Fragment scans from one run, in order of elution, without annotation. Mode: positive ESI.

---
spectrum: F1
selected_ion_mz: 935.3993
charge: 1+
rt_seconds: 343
mz_values: [89.061, 103.076, 111.045, 129.056, 133.088, 149.073, 153.002, 155.070, 156.075, 170.903, 173.081, 217.110, 219.080, 347.421, 426.993, 783.672, 785.013, 935.398]
intensity_values: [12, 62, 35, 13, 9, 15, 10, 172, 12, 12, 73, 38, 16, 11, 9, 10, 11, 999]

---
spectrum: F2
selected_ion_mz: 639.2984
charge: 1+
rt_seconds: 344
mz_values: [83.050, 89.060, 100.052, 103.076, 111.044, 129.055, 133.086, 155.070, 156.074, 173.081, 200.104, 200.237, 208.102, 217.107, 261.133, 270.315, 308.154, 639.298]
intensity_values: [27, 48, 40, 50, 86, 32, 27, 260, 21, 129, 59, 37, 66, 74, 25, 60, 39, 999]

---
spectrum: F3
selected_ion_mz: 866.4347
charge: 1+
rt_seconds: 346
mz_values: [83.050, 101.060, 111.044, 127.075, 129.055, 155.070, 156.073, 173.081, 217.107, 389.180, 433.206, 849.410, 850.413]
intensity_values: [74, 44, 229, 43, 80, 999, 94, 413, 264, 79, 43, 89, 51]

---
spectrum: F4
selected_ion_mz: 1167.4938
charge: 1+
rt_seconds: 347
mz_values: [91.926, 111.045, 149.072, 155.070, 156.076, 173.083, 217.111, 219.080, 220.081, 473.209, 475.212, 593.748, 689.308, 759.356, 961.025, 1123.534, 1124.523, 1167.492]
intensity_values: [8, 23, 7, 74, 25, 25, 26, 38, 7, 7, 11, 11, 8, 8, 7, 21, 10, 999]

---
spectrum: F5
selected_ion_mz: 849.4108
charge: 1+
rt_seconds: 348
mz_values: [83.050, 101.060, 111.044, 129.055, 155.070, 156.073, 173.081, 217.107, 227.127, 389.180]
intensity_values: [76, 51, 259, 74, 999, 86, 440, 269, 45, 89]

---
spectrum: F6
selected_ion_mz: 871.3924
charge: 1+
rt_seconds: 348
mz_values: [111.045, 155.070, 173.081, 217.110, 871.392]
intensity_values: [6, 23, 10, 7, 999]

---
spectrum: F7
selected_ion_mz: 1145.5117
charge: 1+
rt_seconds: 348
mz_values: [83.050, 111.044, 127.075, 129.055, 155.070, 156.073, 173.081, 217.107, 219.076, 220.079, 261.133, 281.113, 325.139, 389.180, 433.206, 649.305]
intensity_values: [73, 188, 44, 47, 999, 77, 260, 300, 380, 44, 65, 43, 45, 43, 106, 41]

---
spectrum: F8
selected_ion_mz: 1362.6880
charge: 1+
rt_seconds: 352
mz_values: [83.050, 89.060, 111.044, 127.075, 129.055, 137.060, 155.070, 156.074, 173.081, 199.096, 217.107, 261.133, 389.180, 433.207]
intensity_values: [76, 77, 161, 50, 53, 50, 999, 71, 284, 49, 207, 62, 41, 46]

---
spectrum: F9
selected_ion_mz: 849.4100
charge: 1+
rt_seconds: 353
mz_values: [83.050, 101.060, 111.044, 127.075, 129.055, 155.070, 156.073, 173.081, 217.107, 227.127, 345.154, 389.180, 433.206, 849.410]
intensity_values: [77, 46, 250, 41, 92, 999, 85, 439, 271, 42, 41, 96, 45, 51]

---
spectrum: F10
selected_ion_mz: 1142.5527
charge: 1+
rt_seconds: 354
mz_values: [83.050, 111.044, 127.075, 129.055, 155.070, 156.073, 173.081, 217.107]
intensity_values: [69, 162, 45, 48, 999, 82, 228, 189]

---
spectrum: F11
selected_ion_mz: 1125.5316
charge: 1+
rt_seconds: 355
mz_values: [83.050, 111.044, 127.075, 129.055, 155.070, 156.073, 173.081, 217.107, 261.133, 389.180, 433.206]
intensity_values: [74, 159, 43, 47, 999, 82, 226, 203, 42, 41, 43]

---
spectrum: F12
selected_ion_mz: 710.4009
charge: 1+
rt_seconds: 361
mz_values: [89.060, 95.016, 103.076, 104.080, 111.044, 133.086, 147.047, 147.101, 155.070, 173.081, 191.076, 195.050, 217.107, 221.066, 225.043, 237.079, 255.090]
intensity_values: [100, 49, 999, 52, 69, 54, 130, 270, 259, 92, 47, 152, 85, 57, 71, 82, 52]

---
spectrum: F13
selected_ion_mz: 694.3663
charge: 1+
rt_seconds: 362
mz_values: [83.050, 89.060, 99.044, 101.060, 103.076, 111.044, 127.075, 129.055, 129.091, 149.073, 155.070, 156.074, 173.081, 208.101, 217.107, 315.143, 345.191, 433.206]
intensity_values: [70, 86, 433, 110, 212, 215, 51, 72, 418, 58, 999, 87, 219, 51, 371, 80, 80, 109]

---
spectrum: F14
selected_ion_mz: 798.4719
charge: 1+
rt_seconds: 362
mz_values: [87.044, 89.060, 103.076, 104.079, 123.080, 133.086, 147.101, 155.070, 173.081, 177.112, 217.107, 219.076, 397.212, 398.215, 429.269, 430.273, 441.238]
intensity_values: [46, 558, 999, 52, 110, 450, 399, 142, 49, 126, 43, 204, 948, 247, 204, 44, 60]

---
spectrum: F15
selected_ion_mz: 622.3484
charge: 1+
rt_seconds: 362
mz_values: [89.060, 103.076, 104.079, 111.044, 133.086, 147.047, 147.101, 155.070, 169.035, 173.081, 183.050, 195.050, 217.107, 221.066, 225.043, 237.079, 265.091, 605.280]
intensity_values: [81, 999, 50, 70, 41, 71, 268, 310, 68, 124, 88, 243, 132, 85, 87, 85, 42, 89]

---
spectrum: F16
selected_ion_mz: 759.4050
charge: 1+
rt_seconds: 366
mz_values: [83.050, 89.060, 101.060, 103.076, 111.044, 113.060, 127.075, 129.055, 155.070, 156.073, 173.081, 208.101, 217.107, 261.133, 407.225, 433.205, 581.268, 759.402]
intensity_values: [89, 75, 49, 182, 237, 47, 51, 76, 940, 85, 295, 79, 222, 48, 178, 57, 160, 999]

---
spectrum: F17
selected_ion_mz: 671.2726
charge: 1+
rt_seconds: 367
mz_values: [83.050, 89.060, 103.076, 111.044, 129.054, 155.070, 156.073, 173.081, 200.237, 201.240, 208.102, 217.107, 219.076, 301.161, 319.172, 493.214, 494.218]
intensity_values: [62, 46, 131, 110, 42, 584, 55, 129, 999, 223, 43, 98, 91, 81, 244, 291, 81]

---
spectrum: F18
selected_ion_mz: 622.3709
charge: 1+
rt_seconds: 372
mz_values: [89.060, 103.076, 111.044, 123.081, 129.091, 133.086, 147.101, 155.070, 156.074, 173.081, 177.112, 217.107, 219.076, 253.164, 254.168, 397.212, 398.215, 561.291]
intensity_values: [381, 746, 79, 106, 310, 326, 278, 610, 54, 129, 69, 143, 122, 999, 133, 572, 166, 125]

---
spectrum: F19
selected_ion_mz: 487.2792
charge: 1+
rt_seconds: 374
mz_values: [89.060, 103.076, 123.081, 124.084, 149.071, 155.070, 175.050, 193.061, 194.064, 219.076, 297.123, 298.127, 315.133, 316.136, 411.227, 412.230]
intensity_values: [45, 106, 999, 84, 49, 77, 92, 466, 49, 41, 171, 40, 280, 44, 364, 125]

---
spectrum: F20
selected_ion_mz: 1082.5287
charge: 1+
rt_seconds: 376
mz_values: [83.050, 111.044, 127.075, 129.055, 155.070, 156.073, 173.081, 217.107, 389.180, 433.207]
intensity_values: [75, 198, 46, 54, 999, 105, 272, 204, 51, 43]

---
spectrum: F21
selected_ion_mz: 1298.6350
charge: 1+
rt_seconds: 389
mz_values: [83.050, 111.044, 127.075, 129.055, 155.070, 156.073, 173.081, 217.107, 389.180]
intensity_values: [76, 216, 45, 72, 999, 75, 312, 214, 54]

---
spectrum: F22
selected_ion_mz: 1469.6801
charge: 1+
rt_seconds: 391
mz_values: [83.050, 111.044, 127.075, 129.055, 155.070, 156.073, 173.081, 217.107]
intensity_values: [86, 186, 51, 48, 999, 69, 235, 179]

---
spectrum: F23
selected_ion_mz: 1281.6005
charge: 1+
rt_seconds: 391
mz_values: [83.050, 103.076, 111.044, 127.075, 129.055, 155.070, 156.074, 173.081, 217.107, 389.180, 433.207]
intensity_values: [87, 42, 222, 48, 80, 999, 75, 326, 235, 58, 47]

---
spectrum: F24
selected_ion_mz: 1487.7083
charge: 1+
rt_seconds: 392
mz_values: [83.050, 111.044, 127.075, 129.055, 155.070, 156.074, 173.081, 217.107]
intensity_values: [79, 173, 50, 41, 999, 109, 235, 182]

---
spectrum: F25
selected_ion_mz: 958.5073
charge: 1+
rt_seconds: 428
mz_values: [89.060, 103.076, 111.044, 147.101, 155.070, 173.081, 217.107, 268.978, 283.030, 284.030, 285.009, 286.009, 297.045, 298.046, 299.043, 301.040, 303.019, 309.045]
intensity_values: [93, 774, 55, 154, 250, 76, 65, 68, 222, 63, 246, 59, 999, 255, 82, 50, 59, 57]

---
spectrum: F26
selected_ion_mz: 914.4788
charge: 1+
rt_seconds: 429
mz_values: [89.060, 103.076, 111.044, 147.047, 147.101, 155.070, 173.081, 217.107, 268.978, 283.030, 284.031, 285.009, 286.010, 297.046, 298.046, 299.044, 301.040, 303.019]
intensity_values: [87, 843, 97, 55, 173, 385, 94, 92, 54, 184, 51, 212, 49, 999, 269, 83, 51, 49]

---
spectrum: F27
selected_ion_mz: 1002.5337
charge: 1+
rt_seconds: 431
mz_values: [89.060, 103.076, 111.044, 133.086, 147.047, 147.101, 155.070, 173.081, 217.107, 268.978, 283.030, 284.030, 285.009, 286.010, 297.045, 298.046, 299.043, 301.040]
intensity_values: [136, 991, 113, 66, 67, 201, 405, 130, 96, 78, 254, 57, 307, 74, 999, 249, 76, 74]

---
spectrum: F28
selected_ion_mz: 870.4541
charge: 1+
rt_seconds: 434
mz_values: [89.060, 103.076, 133.086, 147.047, 147.101, 155.070, 173.081, 217.107, 268.978, 283.030, 284.030, 285.009, 286.010, 297.046, 298.046, 299.043, 301.041, 309.045]
intensity_values: [88, 755, 61, 45, 154, 176, 47, 41, 44, 200, 48, 185, 41, 999, 275, 76, 56, 45]

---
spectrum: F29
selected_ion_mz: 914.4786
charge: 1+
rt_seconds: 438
mz_values: [89.060, 103.076, 147.047, 147.101, 155.070, 268.978, 283.030, 284.031, 285.009, 285.045, 286.009, 297.045, 298.046, 299.042, 301.040, 303.018, 309.045]
intensity_values: [73, 810, 54, 159, 147, 47, 206, 56, 211, 40, 59, 999, 267, 72, 59, 40, 46]

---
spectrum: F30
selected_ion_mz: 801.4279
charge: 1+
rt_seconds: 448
mz_values: [87.045, 95.016, 103.076, 104.079, 111.044, 133.086, 147.049, 147.101, 149.073, 155.070, 173.081, 193.100, 217.110, 219.079, 359.028, 801.426]
intensity_values: [12, 12, 191, 16, 15, 19, 15, 44, 9, 43, 13, 8, 13, 9, 11, 999]

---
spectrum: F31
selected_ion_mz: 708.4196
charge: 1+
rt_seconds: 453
mz_values: [89.060, 103.076, 104.079, 115.075, 133.086, 147.047, 147.101, 191.073, 207.086, 221.084, 239.095, 240.095, 251.112, 708.419]
intensity_values: [101, 999, 51, 44, 56, 120, 242, 48, 55, 58, 282, 58, 45, 59]

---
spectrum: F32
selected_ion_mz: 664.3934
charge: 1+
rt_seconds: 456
mz_values: [89.060, 103.076, 104.079, 115.075, 133.086, 147.047, 147.101, 159.101, 181.071, 191.073, 207.086, 221.084, 239.094, 240.095, 251.112, 664.393]
intensity_values: [80, 999, 52, 46, 46, 127, 233, 42, 42, 55, 66, 49, 246, 56, 58, 63]

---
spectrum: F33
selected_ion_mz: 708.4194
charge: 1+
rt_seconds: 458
mz_values: [89.060, 103.076, 104.079, 115.075, 133.086, 147.047, 147.101, 191.073, 207.086, 221.084, 239.095, 240.095, 251.112, 708.420]
intensity_values: [97, 999, 46, 43, 53, 110, 260, 50, 49, 54, 273, 64, 48, 71]

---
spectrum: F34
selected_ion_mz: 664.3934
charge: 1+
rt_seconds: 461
mz_values: [89.060, 103.076, 104.079, 115.076, 133.086, 147.047, 147.101, 181.071, 191.073, 207.087, 221.088, 239.095, 240.095, 251.112, 664.392]
intensity_values: [80, 999, 47, 40, 45, 133, 255, 44, 51, 60, 54, 242, 55, 61, 77]

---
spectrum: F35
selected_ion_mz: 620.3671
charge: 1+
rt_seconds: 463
mz_values: [89.060, 103.076, 104.079, 115.075, 147.047, 147.101, 181.071, 191.073, 207.086, 221.084, 239.095, 240.095, 251.112, 620.367]
intensity_values: [60, 999, 55, 41, 120, 254, 68, 43, 98, 56, 238, 55, 81, 65]

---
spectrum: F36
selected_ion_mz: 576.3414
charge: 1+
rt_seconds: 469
mz_values: [89.060, 103.076, 104.079, 147.047, 147.101, 181.071, 207.086, 239.094, 240.095, 251.112, 576.341]
intensity_values: [50, 999, 54, 40, 253, 81, 142, 183, 41, 109, 48]

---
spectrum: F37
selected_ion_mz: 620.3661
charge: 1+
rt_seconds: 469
mz_values: [89.060, 91.058, 95.016, 103.076, 104.079, 133.086, 147.047, 147.101, 191.073, 207.086, 221.084, 239.094, 240.095, 251.112, 299.061, 300.062, 301.059, 620.369]
intensity_values: [175, 71, 53, 999, 60, 99, 106, 242, 49, 63, 98, 491, 112, 58, 458, 422, 300, 43]

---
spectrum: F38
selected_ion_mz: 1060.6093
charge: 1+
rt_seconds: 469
mz_values: [103.076, 104.079, 147.047, 147.101, 181.071, 207.086, 225.043, 251.112]
intensity_values: [999, 53, 73, 250, 66, 93, 101, 62]

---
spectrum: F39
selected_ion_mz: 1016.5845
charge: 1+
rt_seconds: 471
mz_values: [103.076, 104.079, 147.047, 147.101, 181.071, 207.087, 225.043, 251.112]
intensity_values: [999, 48, 68, 242, 76, 107, 91, 59]

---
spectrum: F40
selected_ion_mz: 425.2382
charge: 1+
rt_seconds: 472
mz_values: [103.076, 104.080, 147.101, 163.062, 167.055, 181.071, 207.086, 225.043]
intensity_values: [999, 57, 141, 73, 76, 219, 128, 43]

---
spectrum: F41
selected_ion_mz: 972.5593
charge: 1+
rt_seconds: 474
mz_values: [103.076, 104.079, 147.047, 147.101, 181.071, 207.086, 225.043, 251.113]
intensity_values: [999, 50, 58, 264, 81, 112, 84, 64]

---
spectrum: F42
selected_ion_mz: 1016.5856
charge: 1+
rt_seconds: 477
mz_values: [89.060, 103.076, 104.079, 147.047, 147.101, 207.090, 225.043, 227.022, 311.098]
intensity_values: [41, 999, 48, 59, 237, 56, 131, 45, 64]

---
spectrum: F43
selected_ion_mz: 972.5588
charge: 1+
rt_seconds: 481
mz_values: [89.060, 103.076, 104.080, 147.047, 147.101, 181.071, 207.087, 225.043, 251.113, 311.098]
intensity_values: [40, 999, 46, 52, 248, 50, 63, 113, 46, 58]

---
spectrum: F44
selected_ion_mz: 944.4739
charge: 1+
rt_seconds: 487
mz_values: [89.060, 91.058, 95.016, 103.076, 104.079, 107.053, 133.068, 133.086, 147.047, 147.101, 225.043, 270.315, 285.009, 359.028, 371.064, 372.065, 373.063, 383.065]
intensity_values: [83, 122, 49, 999, 56, 113, 42, 46, 52, 185, 40, 50, 69, 88, 454, 163, 55, 44]

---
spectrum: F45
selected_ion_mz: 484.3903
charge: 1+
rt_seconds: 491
mz_values: [75.100, 89.061, 91.058, 95.016, 100.076, 103.076, 133.086, 147.049, 147.101, 149.073, 191.076, 222.163, 285.009, 311.294, 359.029, 371.065, 411.300, 484.389]
intensity_values: [400, 168, 163, 153, 469, 987, 95, 220, 171, 67, 67, 84, 99, 96, 100, 116, 85, 999]

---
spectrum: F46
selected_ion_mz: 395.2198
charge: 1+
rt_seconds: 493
mz_values: [116.973, 116.986, 131.000, 158.997, 173.011, 174.990, 177.008, 187.029, 189.005, 191.004, 203.021, 313.167, 331.177, 332.180, 333.173, 349.188, 351.183, 367.199]
intensity_values: [326, 258, 209, 281, 535, 724, 408, 212, 813, 221, 263, 224, 999, 213, 331, 755, 232, 288]

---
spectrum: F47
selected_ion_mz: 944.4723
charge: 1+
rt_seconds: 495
mz_values: [89.060, 91.058, 95.016, 103.076, 104.080, 107.053, 133.088, 147.047, 147.101, 200.240, 270.315, 271.319, 285.010, 359.027, 371.064, 372.065, 383.064, 667.388]
intensity_values: [80, 108, 64, 999, 53, 77, 45, 58, 205, 49, 220, 60, 58, 81, 451, 140, 41, 48]

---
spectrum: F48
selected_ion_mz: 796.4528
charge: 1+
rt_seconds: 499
mz_values: [89.060, 91.058, 103.076, 104.079, 123.081, 133.086, 147.047, 147.101, 225.043, 311.098]
intensity_values: [101, 40, 999, 46, 42, 63, 44, 200, 80, 68]

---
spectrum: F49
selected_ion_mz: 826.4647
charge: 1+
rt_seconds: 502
mz_values: [87.044, 89.060, 91.058, 103.076, 104.079, 115.075, 133.086, 147.047, 147.101, 225.043, 226.043, 227.022, 237.079]
intensity_values: [47, 102, 51, 999, 44, 40, 53, 94, 248, 321, 58, 59, 54]

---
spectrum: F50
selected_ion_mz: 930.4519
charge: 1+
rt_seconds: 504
mz_values: [87.044, 89.060, 91.058, 103.076, 104.079, 133.086, 147.047, 147.101, 268.978, 285.009, 286.009, 287.007, 303.019, 355.069, 356.070, 357.067, 373.080, 374.080]
intensity_values: [41, 181, 470, 891, 50, 97, 42, 225, 123, 537, 124, 41, 92, 999, 372, 124, 127, 44]

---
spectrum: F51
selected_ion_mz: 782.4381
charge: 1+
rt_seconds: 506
mz_values: [89.060, 91.058, 103.076, 104.079, 115.075, 133.086, 147.047, 147.101, 191.073, 225.043, 226.043, 227.022, 237.079, 782.438]
intensity_values: [82, 44, 999, 46, 40, 49, 115, 250, 47, 291, 52, 47, 68, 53]

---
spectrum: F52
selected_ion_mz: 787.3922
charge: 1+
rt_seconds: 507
mz_values: [87.044, 89.060, 91.058, 95.016, 103.076, 104.079, 123.081, 133.086, 147.047, 147.101, 184.073, 219.076, 225.043, 787.393]
intensity_values: [13, 47, 11, 19, 264, 23, 14, 30, 18, 54, 31, 11, 12, 999]

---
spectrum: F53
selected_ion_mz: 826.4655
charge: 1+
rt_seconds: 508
mz_values: [87.045, 89.060, 91.058, 103.076, 104.079, 133.086, 147.047, 147.101, 191.073, 225.043, 226.043, 227.022, 237.079]
intensity_values: [46, 110, 63, 999, 46, 58, 104, 250, 45, 301, 58, 54, 52]

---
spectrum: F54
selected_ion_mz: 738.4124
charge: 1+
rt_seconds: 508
mz_values: [89.060, 91.058, 95.016, 103.076, 104.079, 133.086, 147.047, 147.101, 191.073, 225.043, 226.043, 227.022, 237.079, 738.410]
intensity_values: [86, 50, 40, 999, 51, 49, 116, 234, 44, 258, 50, 47, 83, 41]

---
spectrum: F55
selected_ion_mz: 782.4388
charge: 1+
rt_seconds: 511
mz_values: [89.060, 91.058, 103.076, 104.079, 133.086, 147.047, 147.101, 225.043, 226.043, 227.022, 237.079, 782.437]
intensity_values: [88, 55, 999, 50, 53, 116, 250, 274, 49, 48, 63, 41]

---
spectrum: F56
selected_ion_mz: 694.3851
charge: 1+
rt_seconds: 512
mz_values: [89.060, 91.058, 103.076, 104.079, 133.086, 147.047, 147.101, 191.073, 207.087, 225.043, 226.043, 237.079]
intensity_values: [76, 47, 999, 50, 46, 99, 247, 42, 42, 215, 41, 96]

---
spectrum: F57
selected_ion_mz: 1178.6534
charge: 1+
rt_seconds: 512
mz_values: [89.060, 103.076, 104.079, 147.047, 147.101, 181.071, 207.087, 225.043, 237.079, 299.061]
intensity_values: [47, 999, 46, 79, 249, 46, 58, 46, 62, 105]

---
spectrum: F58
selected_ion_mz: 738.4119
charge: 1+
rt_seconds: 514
mz_values: [89.060, 103.076, 104.079, 133.086, 147.047, 147.101, 191.073, 225.043, 226.043, 227.022, 237.079, 738.411]
intensity_values: [62, 999, 49, 42, 126, 231, 42, 262, 51, 40, 87, 47]

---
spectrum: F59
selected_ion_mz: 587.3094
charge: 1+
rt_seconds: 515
mz_values: [89.060, 91.058, 95.016, 103.076, 133.086, 147.047, 147.101, 195.050, 225.043, 237.079, 238.080, 249.079]
intensity_values: [74, 46, 61, 999, 41, 93, 330, 40, 63, 200, 48, 57]

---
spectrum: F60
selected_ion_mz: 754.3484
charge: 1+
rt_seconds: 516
mz_values: [89.060, 91.058, 103.076, 133.086, 147.101, 268.978, 285.009, 286.009, 287.008, 303.020, 309.278, 355.069, 356.070, 357.067, 373.080, 374.080]
intensity_values: [101, 496, 553, 62, 144, 103, 533, 136, 45, 83, 87, 999, 371, 126, 147, 55]

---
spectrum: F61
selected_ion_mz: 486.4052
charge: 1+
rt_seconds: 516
mz_values: [75.100, 89.060, 95.016, 100.076, 103.076, 121.066, 123.080, 133.086, 147.047, 147.101, 149.071, 175.052, 219.080, 225.043, 341.155, 413.316, 414.326, 486.405]
intensity_values: [307, 43, 31, 179, 133, 31, 33, 26, 42, 24, 25, 14, 33, 37, 15, 35, 16, 999]

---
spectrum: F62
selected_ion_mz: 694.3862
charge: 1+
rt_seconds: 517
mz_values: [89.060, 91.058, 103.076, 104.079, 147.047, 147.101, 191.073, 207.087, 225.043, 226.043, 227.021, 237.079, 251.113, 255.089, 694.386]
intensity_values: [60, 40, 999, 55, 108, 266, 44, 49, 234, 46, 41, 122, 42, 55, 43]

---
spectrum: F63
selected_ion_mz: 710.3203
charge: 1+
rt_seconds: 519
mz_values: [89.060, 91.058, 103.076, 133.086, 147.101, 268.978, 285.009, 286.009, 303.020, 309.278, 310.281, 355.069, 356.070, 357.068, 373.080, 374.081]
intensity_values: [92, 415, 515, 57, 139, 87, 480, 116, 69, 256, 55, 999, 394, 123, 139, 50]

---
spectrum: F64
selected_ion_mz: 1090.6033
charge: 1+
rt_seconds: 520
mz_values: [103.076, 104.079, 147.047, 147.101, 181.071, 207.086, 237.079, 299.061]
intensity_values: [999, 45, 57, 250, 57, 63, 68, 100]

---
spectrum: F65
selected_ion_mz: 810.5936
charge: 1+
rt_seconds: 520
mz_values: [87.044, 89.060, 103.076, 104.079, 117.091, 133.086, 147.101]
intensity_values: [46, 115, 999, 51, 71, 71, 345]

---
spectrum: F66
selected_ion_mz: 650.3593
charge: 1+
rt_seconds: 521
mz_values: [89.060, 91.058, 103.076, 104.079, 147.101, 207.086, 225.043, 237.079, 255.090, 281.105, 309.278]
intensity_values: [47, 43, 999, 50, 238, 68, 189, 148, 53, 50, 44]

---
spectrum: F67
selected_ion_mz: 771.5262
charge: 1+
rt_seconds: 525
mz_values: [103.076, 147.101, 491.282, 492.285, 771.521]
intensity_values: [236, 42, 999, 270, 139]

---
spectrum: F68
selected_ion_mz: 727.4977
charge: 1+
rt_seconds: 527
mz_values: [103.076, 447.256, 448.259, 727.495]
intensity_values: [104, 999, 241, 130]

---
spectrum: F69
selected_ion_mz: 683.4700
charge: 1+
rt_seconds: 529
mz_values: [103.076, 403.230, 404.233, 683.469]
intensity_values: [69, 999, 217, 138]

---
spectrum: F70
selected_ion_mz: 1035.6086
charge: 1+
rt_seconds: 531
mz_values: [87.045, 89.060, 95.016, 103.076, 104.079, 133.086, 147.049, 147.101, 155.071, 225.046, 348.180, 406.194, 665.438, 683.433, 684.451, 857.477, 858.494, 1035.612]
intensity_values: [28, 75, 40, 592, 36, 47, 48, 127, 26, 28, 70, 33, 32, 81, 34, 78, 33, 999]

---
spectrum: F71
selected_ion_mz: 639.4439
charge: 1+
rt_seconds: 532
mz_values: [103.076, 359.203, 360.207, 639.443]
intensity_values: [41, 999, 196, 142]

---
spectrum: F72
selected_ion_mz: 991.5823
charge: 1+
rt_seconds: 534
mz_values: [87.044, 89.060, 95.016, 103.076, 104.079, 133.086, 147.047, 147.101, 225.043, 348.180, 621.397, 639.408, 640.411, 813.449, 814.448, 991.586]
intensity_values: [34, 74, 39, 680, 28, 51, 46, 132, 30, 71, 32, 84, 31, 73, 42, 999]

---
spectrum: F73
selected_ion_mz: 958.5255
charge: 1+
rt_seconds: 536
mz_values: [89.060, 103.076, 104.079, 147.047, 147.101, 181.071, 225.043, 237.079, 299.061]
intensity_values: [45, 999, 49, 47, 211, 46, 45, 50, 135]

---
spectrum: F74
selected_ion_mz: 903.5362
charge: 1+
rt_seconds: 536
mz_values: [87.044, 89.060, 91.058, 95.016, 103.076, 104.079, 133.086, 147.047, 147.101, 225.043, 348.180, 551.354, 725.397, 726.400, 903.533]
intensity_values: [33, 88, 30, 49, 698, 41, 41, 60, 134, 37, 90, 69, 80, 35, 999]

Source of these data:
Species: Homo sapiens
MS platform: Q Exactive
Study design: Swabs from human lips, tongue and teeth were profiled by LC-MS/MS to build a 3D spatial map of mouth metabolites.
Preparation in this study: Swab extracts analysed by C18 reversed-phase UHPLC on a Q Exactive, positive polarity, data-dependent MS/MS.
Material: mouth swab
Method: C18 RP-UHPLC, Q Exactive, positive mode
Dataset: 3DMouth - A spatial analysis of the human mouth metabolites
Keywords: Human, Swab, Mouth, Teeth
Repository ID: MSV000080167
